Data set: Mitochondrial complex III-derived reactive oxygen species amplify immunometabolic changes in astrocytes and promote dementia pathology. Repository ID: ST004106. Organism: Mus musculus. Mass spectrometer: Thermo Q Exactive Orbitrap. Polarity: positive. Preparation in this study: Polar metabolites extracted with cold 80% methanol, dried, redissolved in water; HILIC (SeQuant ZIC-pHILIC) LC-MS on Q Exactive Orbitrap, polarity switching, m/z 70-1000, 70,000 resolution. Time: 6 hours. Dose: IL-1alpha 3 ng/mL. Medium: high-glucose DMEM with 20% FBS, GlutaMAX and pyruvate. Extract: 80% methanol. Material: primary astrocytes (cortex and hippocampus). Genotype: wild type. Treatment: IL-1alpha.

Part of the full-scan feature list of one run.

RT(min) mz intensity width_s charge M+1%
9.95 90.055 4.8e6 6 - -
9.97 263.146 8.5e6 9 1 7
9.97 411.161 2.8e6 13 1 15
9.97 136.048 1.4e6 5 - -
9.97 249.155 8.8e5 12 1 11
9.97 542.231 8.6e5 11 1 11
9.97 465.698 4.3e5 6 2 41
9.99 132.077 2.8e8 19 1 5
9.99 154.058 4.4e6 11 1 5
9.99 296.065 3.9e6 24 1 10
9.99 83.060 3.5e6 6 - -
9.99 133.074 2.9e6 14 - -
9.99 200.072 6.9e5 9 2 22
9.99 285.127 5.1e5 8 - -
10.01 102.055 3.2e6 5 - -
10.01 399.137 7.7e5 9 1 23
10.01 170.032 4.5e5 12 - -
10.03 132.072 1.8e6 13 - -
10.03 114.066 8.9e5 18 1 4
10.03 221.018 5.1e5 25 - -
10.03 435.148 4.3e5 9 1 35
10.05 110.071 2.6e6 5 - -
10.05 74.060 1.6e6 9 1 7
10.05 270.586 6.3e5 9 2 44
10.05 217.129 6.2e5 11 1 6
10.07 380.151 5.5e5 11 1 22
10.07 214.067 4.7e5 12 - -
10.09 120.065 8.2e7 12 1 5
10.09 102.055 5.9e6 8 1 5
10.09 83.060 5.1e6 8 - -
10.09 129.066 2.9e6 11 1 4
10.09 133.074 2.0e6 6 - -
10.09 261.093 5.3e5 11 1 7
10.09 202.056 4.9e5 14 - -
10.09 521.193 4.1e5 11 1 35
10.11 156.076 2.1e8 11 1 7
10.11 380.165 8.9e6 11 1 16
10.11 178.058 7.3e6 15 1 6
10.11 402.147 4.9e6 11 1 15
10.11 110.071 4.9e6 7 1 10
10.11 157.074 2.1e6 11 1 6
10.11 441.156 4.2e5 13 - -
10.11 390.105 3.9e5 17 - -
10.13 90.055 4.2e7 5 1 4
10.13 161.092 6.1e5 14 - -
10.15 74.060 2.3e6 9 - -
10.15 131.081 1.2e6 9 - -
10.17 90.055 3.8e7 11 1 4
10.17 391.101 1.7e6 17 - -
10.17 203.052 1.6e6 14 1 9
10.17 105.042 7.4e5 18 - -
10.17 247.057 4.7e5 12 - -
10.23 157.074 1.4e6 5 - -
10.23 74.060 1.1e6 10 - -
10.23 91.058 8.0e5 8 - -
10.25 234.076 1.4e6 18 - -
10.25 335.094 9.3e5 17 1 11
10.25 251.054 6.9e5 10 1 13
10.25 322.106 5.3e5 13 1 17
10.27 130.086 8.3e5 17 1 6
10.27 189.123 6.8e5 11 1 12
10.27 241.015 3.9e5 7 - -
10.29 83.060 3.8e6 13 - -
10.29 229.118 1.6e6 8 1 12
10.29 152.047 7.4e5 8 - -
10.29 146.092 6.0e5 8 - -
10.29 89.107 5.8e5 19 - -
10.29 119.089 4.5e5 8 - -
10.31 104.107 1.7e6 7 - -
10.31 169.058 1.4e6 5 - -
10.31 104.070 1.2e6 8 - -
10.31 157.074 1.1e6 7 - -
10.31 349.117 4.1e5 6 - -
10.33 110.027 2.2e7 6 1 2
10.33 219.097 1.3e6 6 1 7
10.33 92.016 1.0e6 6 - -
10.33 103.086 8.4e5 7 - -
10.33 198.097 7.5e5 5 - -
10.33 131.118 6.2e5 6 - -
10.35 84.044 1.4e6 6 - -
10.41 84.044 3.0e6 4 - -
10.43 131.054 2.2e6 6 - -
10.45 101.071 3.1e6 6 - -
10.45 503.050 4.0e5 11 - -
10.47 137.071 1.5e7 12 1 8
10.47 713.065 1.0e7 19 1 11
10.47 711.068 8.3e6 19 1 14
10.47 717.059 4.4e6 19 1 8
10.47 290.134 4.3e6 12 1 12
10.47 709.071 4.1e6 20 1 11
10.47 167.048 3.2e6 9 - -
10.47 282.118 2.5e6 17 - -
10.47 446.053 2.1e6 19 - -
10.47 444.056 1.9e6 19 - -
10.47 448.050 1.3e6 19 - -
10.47 499.056 1.2e6 9 - -
10.47 707.074 1.0e6 21 1 10
10.47 552.059 1.0e6 11 - -
10.47 252.107 9.5e5 9 - -
10.47 497.059 9.5e5 11 - -
10.47 393.049 8.9e5 21 - -
10.47 501.052 8.8e5 9 - -
10.47 391.052 8.3e5 19 - -
10.47 380.111 7.9e5 15 - -
10.47 554.056 7.8e5 9 1 52
10.47 148.004 7.3e5 15 - -
10.47 442.059 7.2e5 19 - -
10.47 551.060 6.2e5 17 - -
10.47 721.053 5.8e5 20 - -
10.47 658.064 4.5e5 9 - -
10.47 450.046 4.5e5 20 - -
10.47 607.058 4.3e5 15 - -
10.47 389.055 4.2e5 19 - -
10.49 126.022 3.6e7 11 1 2
10.49 171.076 2.4e7 8 1 7
10.49 83.060 4.7e6 8 - -
10.49 178.071 2.0e6 18 1 8
10.49 130.044 1.6e6 5 - -
10.49 251.036 1.5e6 9 - -
10.49 147.085 1.1e6 13 - -
10.49 553.057 9.4e5 15 - -
10.49 387.035 7.7e5 6 2 26
10.49 395.047 6.1e5 18 - -
10.49 130.042 5.0e5 11 - -
10.49 182.032 4.2e5 46 - -
10.49 130.058 4.2e5 13 - -
10.50 84.044 1.0e7 11 1 4
10.50 101.071 7.3e6 6 1 4
10.50 102.055 2.7e6 11 - -
10.50 104.070 1.2e6 6 - -
10.50 194.009 1.0e6 33 - -
10.50 143.048 1.0e6 12 - -
10.50 129.066 6.6e5 12 - -
10.52 147.076 8.1e8 11 1 6
10.52 130.050 3.1e8 11 1 5
10.52 258.109 1.1e7 5 1 7
10.52 132.076 1.1e7 5 1 3
10.52 148.073 5.7e6 12 1 5
10.52 338.049 3.2e6 21 - -
10.52 340.046 2.8e6 21 - -
10.52 336.052 1.6e6 21 - -
10.52 177.043 1.6e6 8 - -
10.52 179.040 1.4e6 13 - -
10.52 131.047 1.1e6 11 - -
10.52 285.046 1.1e6 17 - -
10.52 342.043 1.1e6 21 - -
10.52 283.049 7.0e5 8 - -
10.52 287.043 6.9e5 12 - -
10.52 230.044 5.5e5 19 - -
10.52 181.037 5.3e5 12 - -
10.52 225.053 5.1e5 11 - -
10.52 274.091 4.8e5 14 - -
10.52 110.071 4.3e5 8 - -
10.56 90.055 5.7e6 4 1 4
10.56 147.084 2.7e6 12 1 13
10.56 147.065 7.1e5 12 - -
10.56 147.089 5.0e5 13 - -
10.58 171.076 2.2e7 5 - -
10.58 169.058 2.3e6 8 - -
10.58 104.070 2.0e6 7 - -
10.58 196.006 7.9e5 33 - -
10.58 147.054 5.4e5 6 - -
10.58 147.029 4.6e5 13 - -
10.58 147.096 4.4e5 12 - -
10.58 292.102 4.2e5 17 - -
10.58 169.985 4.1e5 9 - -
10.60 310.112 1.5e6 15 1 12
10.60 170.057 7.5e5 11 - -
10.62 133.060 5.2e5 5 - -
10.62 660.062 4.8e5 9 - -
10.68 123.055 1.4e6 13 - -
10.68 118.061 8.9e5 5 - -
10.74 171.076 5.3e6 16 - -
10.76 76.039 8.4e6 5 - -
10.76 133.061 4.3e6 10 1 4
10.76 664.115 3.5e6 13 1 24
10.76 131.053 2.6e6 16 - -
10.76 332.561 2.5e6 11 2 21
10.76 266.123 4.8e5 17 1 11
10.82 76.039 2.2e7 5 1 2
10.82 120.065 6.7e6 17 1 5
10.82 123.055 2.5e6 22 - -
10.82 163.071 2.2e6 11 - -
10.82 147.071 5.9e5 6 - -
10.84 118.061 6.9e6 13 1 3
10.84 227.113 5.0e6 12 1 8
10.84 117.066 2.4e6 7 1 5
10.84 104.070 1.7e6 11 1 6
10.84 318.129 9.0e5 30 - -
10.86 106.050 4.7e7 7 - -
10.88 216.063 1.8e7 12 1 6
10.88 198.052 8.1e5 12 - -
10.88 291.118 6.3e5 12 - -
10.90 309.128 2.8e7 11 1 12
10.90 238.045 4.4e6 11 1 6
10.90 431.118 8.3e5 7 1 11
10.90 284.079 6.7e5 12 1 14
10.90 260.026 6.1e5 11 - -
10.90 150.076 5.8e5 12 - -
10.90 254.018 4.1e5 11 - -
10.92 88.039 2.9e6 6 1 3
10.92 107.053 2.8e6 7 - -
10.92 147.071 5.4e5 6 - -
10.92 150.014 5.3e5 11 - -
10.92 343.074 4.5e5 10 1 20
10.94 106.050 8.6e7 6 1 0
10.94 156.077 2.8e7 14 1 6
10.94 83.060 4.8e6 35 - -
10.94 331.110 2.6e6 10 1 12
10.94 272.079 2.5e6 12 1 8
10.94 378.115 8.2e5 11 1 14
10.94 110.071 6.7e5 14 1 11
10.94 338.103 5.5e5 7 - -
10.94 233.061 5.5e5 10 1 14
10.94 89.107 5.0e5 8 - -
10.94 105.042 4.3e5 14 - -
10.96 118.086 1.0e7 325 - -
10.96 212.095 7.9e6 17 1 7
10.96 258.110 6.4e6 6 1 9
10.96 132.077 4.4e6 6 - -
10.96 104.107 2.3e6 5 - -
10.96 162.076 2.3e6 12 1 7
10.96 169.058 1.4e6 10 1 5
10.96 114.066 1.2e6 6 - -
10.96 365.105 1.2e6 10 1 16
10.96 152.047 9.5e5 302 - -
10.96 175.119 8.4e5 10 1 7
10.96 132.102 8.2e5 30 - -
10.96 252.107 8.0e5 19 1 10
10.96 294.061 7.3e5 8 - -
10.96 116.070 7.2e5 11 - -
10.96 180.086 6.1e5 17 - -
10.96 194.084 5.4e5 16 1 15
10.96 347.084 5.0e5 8 1 16
10.96 171.113 4.9e5 93 - -
10.96 144.065 4.3e5 23 - -
10.96 164.092 4.0e5 10 - -
10.98 399.144 1.4e7 11 1 16
10.98 176.103 1.2e7 10 1 6
10.98 159.076 4.1e6 10 1 6
10.98 198.085 1.8e6 7 1 6
10.98 144.982 5.9e5 12 - -
10.98 260.074 4.5e5 7 - -
10.98 234.076 4.4e5 10 - -
11.00 262.050 1.7e7 6 1 4
11.00 340.027 4.3e5 5 - -
11.00 238.092 4.2e5 12 - -
11.00 760.583 3.9e5 17 1 48
11.02 263.049 4.5e5 8 - -
11.04 399.129 5.0e5 8 - -
11.04 222.029 4.1e5 11 - -
11.04 311.084 4.0e5 8 1 23
11.06 206.055 2.8e6 16 - -
11.06 251.069 6.6e5 17 1 13
11.06 395.160 6.1e5 14 1 13
11.06 348.070 5.8e5 13 - -
11.08 286.590 9.0e5 7 2 30
11.08 389.121 8.7e5 10 1 16
11.10 125.000 6.7e5 10 - -
11.12 378.124 9.5e5 8 2 34
11.12 550.205 8.2e5 7 1 14
11.12 582.210 5.7e5 10 1 22
11.14 184.073 3.5e8 17 1 5
11.14 367.139 7.2e7 10 1 11
11.14 427.105 2.5e6 11 1 14
11.14 185.070 1.1e6 18 - -
11.14 268.102 5.5e5 19 - -
11.14 242.126 5.2e5 11 - -
11.14 104.107 4.0e5 6 - -
11.18 132.077 1.9e6 5 1 4
11.18 124.999 7.6e5 8 - -
11.18 114.066 4.8e5 5 - -
11.20 83.060 6.3e6 7 - -
11.20 339.107 9.6e5 11 1 11
11.20 156.042 7.1e5 13 - -
11.22 491.156 4.5e6 13 1 17
11.22 428.178 6.6e5 11 1 19
11.24 513.140 1.4e6 14 1 15
11.24 219.097 8.0e5 17 - -
11.26 206.077 1.8e6 87 - -
11.26 120.065 1.4e6 5 - -
11.28 245.113 1.8e6 12 1 12
11.28 250.047 5.4e5 15 - -
11.28 98.071 3.9e5 11 - -
11.30 308.090 1.2e8 13 1 10
11.30 615.174 2.6e6 11 1 26
11.30 179.048 1.1e6 13 1 6
11.30 276.118 1.1e6 11 1 12
11.30 84.044 5.1e5 7 - -
11.30 233.058 4.8e5 11 - -
11.30 561.196 4.8e5 13 1 23
11.32 637.157 6.4e5 12 1 26
11.34 306.129 7.4e6 11 1 11
11.34 330.072 6.3e6 15 1 12
11.34 165.051 3.9e6 94 1 5
11.34 120.065 1.4e6 112 - -
11.34 123.055 1.3e6 387 - -
11.34 202.180 4.0e5 408 1 16
11.36 83.060 4.5e6 7 - -
11.36 346.046 8.6e5 14 1 13
11.36 157.080 6.0e5 52 - -
11.36 175.071 4.6e5 11 - -
11.36 148.053 4.5e5 10 - -
11.36 323.181 3.9e5 21 - -
11.38 328.111 7.6e5 12 1 15
11.40 84.044 1.7e6 6 - -
11.42 249.108 8.3e6 13 1 10
11.42 102.055 3.8e6 7 1 4
11.44 148.060 1.7e8 14 1 6
11.44 130.050 2.4e7 16 1 5
11.44 258.110 3.0e6 8 1 8
11.44 171.076 2.6e6 14 1 8
11.46 317.082 6.9e5 11 1 20
11.48 148.054 9.9e5 13 - -
11.50 102.055 3.3e6 7 - -
11.50 148.065 1.1e6 11 - -
11.50 148.066 1.0e6 16 - -
11.50 435.127 9.8e5 12 1 16
11.50 595.157 4.5e5 16 1 19
11.50 148.068 4.2e5 14 - -
11.52 131.053 1.1e6 8 1 12
11.52 231.097 9.3e5 14 - -
11.52 149.057 6.2e5 14 - -
11.52 162.068 5.7e5 10 - -
11.52 126.022 4.7e5 17 - -
11.52 166.051 4.6e5 91 1 12
11.54 288.074 6.6e6 14 1 9
11.54 310.056 1.0e6 16 1 9
11.54 331.098 6.5e5 12 - -
11.54 119.089 5.3e5 410 - -
11.56 83.060 4.1e6 23 - -
11.56 81.045 9.3e5 281 - -
11.56 449.143 8.4e5 10 1 18
11.56 162.083 8.0e5 13 - -
11.56 98.060 6.0e5 5 - -
11.56 270.064 4.8e5 13 - -
11.58 163.073 4.1e5 13 - -
11.60 162.076 1.1e8 13 1 7
11.60 144.065 1.4e7 12 1 7
11.60 116.070 3.8e6 12 1 6
11.60 184.058 1.0e6 11 1 7
11.60 185.092 6.7e5 14 1 8
11.60 98.071 5.9e5 8 - -
11.60 345.114 5.0e5 8 - -
11.60 225.072 4.1e5 75 - -
11.72 134.045 1.1e7 13 1 5
11.72 88.039 6.9e5 13 - -
11.72 219.097 3.9e5 15 1 8
11.76 276.118 5.1e5 23 - -
11.82 275.052 1.5e6 12 1 9
11.84 205.082 5.9e6 12 1 7
11.84 199.044 6.3e5 15 - -
11.90 164.055 5.5e6 12 1 6
11.90 104.070 1.7e6 41 1 5
11.90 89.107 5.5e5 18 - -
11.92 142.026 7.7e6 14 1 2
11.92 310.113 1.8e6 11 1 12
11.92 234.077 8.0e5 16 1 9
11.92 263.061 6.2e5 16 1 13
11.92 203.052 5.8e5 10 1 8
11.92 105.042 4.5e5 18 - -
11.92 160.075 4.4e5 38 - -
11.92 244.079 4.0e5 10 - -
11.94 277.139 2.3e6 9 1 11
11.94 219.134 1.5e6 11 1 10
11.94 283.045 1.1e6 9 - -
11.94 276.155 4.9e5 11 1 12
11.94 295.149 4.1e5 32 1 12
11.96 173.021 1.2e6 11 1 3
12.01 242.077 3.1e6 12 1 9
12.03 235.092 1.9e6 14 1 9
12.03 292.113 1.0e6 14 1 12
12.07 260.196 7.2e5 17 1 16
12.09 223.074 1.5e6 14 1 8
12.09 132.077 1.4e6 17 1 4
12.09 353.061 8.2e5 11 1 7
12.09 114.066 4.6e5 21 - -
12.11 234.025 7.4e5 11 1 4
12.13 212.043 2.0e7 11 1 4
12.13 470.143 1.3e6 16 1 19
12.13 423.078 1.2e6 9 1 9
12.13 234.097 4.0e5 11 - -
12.19 337.171 4.8e6 11 1 14
12.19 309.165 1.5e6 11 1 13
12.19 615.154 9.1e5 12 1 24
12.21 324.128 1.6e6 9 1 13
12.21 324.058 5.8e5 17 1 11
12.23 625.114 8.6e5 10 1 21
12.25 608.088 4.1e6 11 1 20
12.25 630.071 6.0e5 9 1 18
12.27 249.054 1.4e6 7 1 10
12.27 98.071 6.6e5 326 - -
12.27 293.097 4.1e5 6 - -
12.29 204.086 3.4e7 8 1 9
12.29 186.076 1.1e7 8 1 9
12.29 138.055 5.2e6 8 1 8
12.29 428.036 2.9e6 20 1 12
12.29 144.065 2.4e6 11 1 7
12.29 168.065 1.9e6 8 1 9
12.29 144.982 8.3e5 54 - -
